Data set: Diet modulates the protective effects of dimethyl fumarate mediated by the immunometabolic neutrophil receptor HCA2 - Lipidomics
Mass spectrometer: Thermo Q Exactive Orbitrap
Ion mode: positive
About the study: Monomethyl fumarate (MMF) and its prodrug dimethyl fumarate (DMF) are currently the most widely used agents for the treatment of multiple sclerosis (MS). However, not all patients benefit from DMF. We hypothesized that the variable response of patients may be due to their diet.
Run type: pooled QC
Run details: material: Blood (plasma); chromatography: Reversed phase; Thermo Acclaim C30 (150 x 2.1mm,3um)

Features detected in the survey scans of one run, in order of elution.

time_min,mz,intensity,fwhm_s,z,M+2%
18.66,1003.565,2.8e5,8,-,-
18.66,854.742,2.6e5,7,-,-
18.66,910.747,2.4e5,17,-,-
18.66,726.657,2.2e5,10,-,-
18.66,339.153,1.6e5,55,-,-
18.66,549.541,1.5e5,16,-,-
18.70,759.588,4.1e6,13,1,21
18.70,1433.269,3.9e6,7,1,48
18.70,916.738,1.8e6,14,1,23
18.70,785.585,1.3e6,11,1,-
18.70,753.669,1.3e6,11,-,-
18.70,1428.181,1.2e6,8,1,38
18.70,1459.284,1.1e6,7,1,37
18.70,1454.196,1.1e6,7,1,60
18.70,754.665,1.1e6,9,1,-
18.70,767.690,9.0e5,18,1,-
18.70,779.686,8.7e5,8,-,-
18.70,780.679,8.6e5,8,1,-
18.70,811.600,7.2e5,13,1,-
18.70,914.780,6.0e5,11,1,47
18.70,802.574,5.2e5,11,1,-
18.70,921.561,5.2e5,11,1,-
18.70,989.549,4.5e5,11,1,-
18.70,947.577,4.3e5,8,1,-
18.70,897.749,3.6e5,24,1,-
18.70,775.557,3.6e5,11,-,-
18.70,1617.304,3.4e5,7,-,-
18.70,1480.210,3.1e5,8,-,-
18.70,1057.535,3.0e5,10,-,-
18.70,1015.564,2.9e5,8,-,-
18.70,915.703,2.7e5,17,-,-
18.70,755.697,2.6e5,8,-,-
18.70,879.590,2.3e5,8,-,-
18.70,861.635,1.7e5,17,-,-
18.70,979.518,1.7e5,8,-,-
18.70,866.869,1.4e5,81,-,-
18.72,840.705,2.4e6,10,1,17
18.72,493.424,1.7e6,10,1,-
18.72,1278.350,1.5e6,9,1,-
18.72,845.661,1.2e6,12,1,-
18.72,549.487,1.1e6,9,-,-
18.72,1276.350,1.1e6,9,-,-
18.72,1144.364,6.3e5,10,1,40
18.72,1142.365,5.8e5,10,1,-
18.72,853.574,4.5e5,11,-,-
18.72,721.633,4.5e5,10,1,-
18.72,888.764,4.5e5,18,1,-
18.72,430.913,2.8e5,102,-,-
18.72,1354.203,2.8e5,7,-,-
18.72,923.764,2.8e5,27,1,-
18.72,940.735,2.2e5,9,-,-
18.72,859.696,2.2e5,10,1,-
18.72,828.593,2.0e5,15,-,-
18.72,801.575,1.9e5,10,-,-
18.72,938.550,1.7e5,10,-,-
18.72,918.810,1.6e5,20,-,-
18.72,964.783,1.5e5,14,-,-
18.75,1282.349,2.7e5,5,-,-
18.78,524.475,4.9e5,8,-,-
18.78,1592.302,2.8e5,5,-,-
18.78,871.733,2.5e5,13,-,-
18.78,597.486,1.7e5,12,-,-
18.81,1490.255,1.0e6,9,1,57
18.81,465.392,2.4e5,12,1,-
18.81,889.687,1.9e5,8,-,-
18.81,875.711,1.2e5,7,-,-
18.84,547.471,2.1e6,10,1,-
18.84,519.439,2.0e6,8,1,-
18.84,785.605,1.2e6,10,1,29
18.84,814.690,5.2e5,10,-,-
18.84,1516.272,5.0e5,8,1,47
18.84,577.518,2.5e5,13,1,-
18.84,806.694,2.4e5,8,1,-
18.84,805.702,2.3e5,10,-,-
18.84,884.734,2.0e5,19,1,-
18.84,837.617,1.7e5,6,-,-
18.84,863.673,1.5e5,8,1,-
18.84,1693.338,1.5e5,7,1,-
18.84,551.502,1.1e5,12,-,-
18.84,594.919,1.0e5,44,-,-
18.84,458.944,1.0e5,33,-,-
18.84,747.648,9.7e4,8,-,-
18.86,819.645,5.5e5,10,1,-
18.86,636.664,3.2e5,8,1,-
18.86,984.776,3.1e5,10,1,-
18.86,1034.791,2.8e5,8,1,-
18.86,1963.532,1.8e5,10,-,-
18.86,1542.285,1.6e5,12,1,64
18.86,1669.337,1.5e5,6,-,-
18.86,1965.522,1.1e5,12,-,-
18.90,790.690,4.2e6,12,1,18
18.90,795.645,3.8e6,12,1,15
18.90,1013.697,1.3e6,10,1,40
18.90,963.682,1.1e6,12,1,28
18.90,633.578,5.4e5,12,1,-
18.90,659.593,3.9e5,15,1,-
18.90,601.518,3.5e5,14,1,-
18.90,811.622,3.5e5,8,1,23
18.90,575.502,2.9e5,20,1,-
18.90,491.408,2.7e5,8,-,-
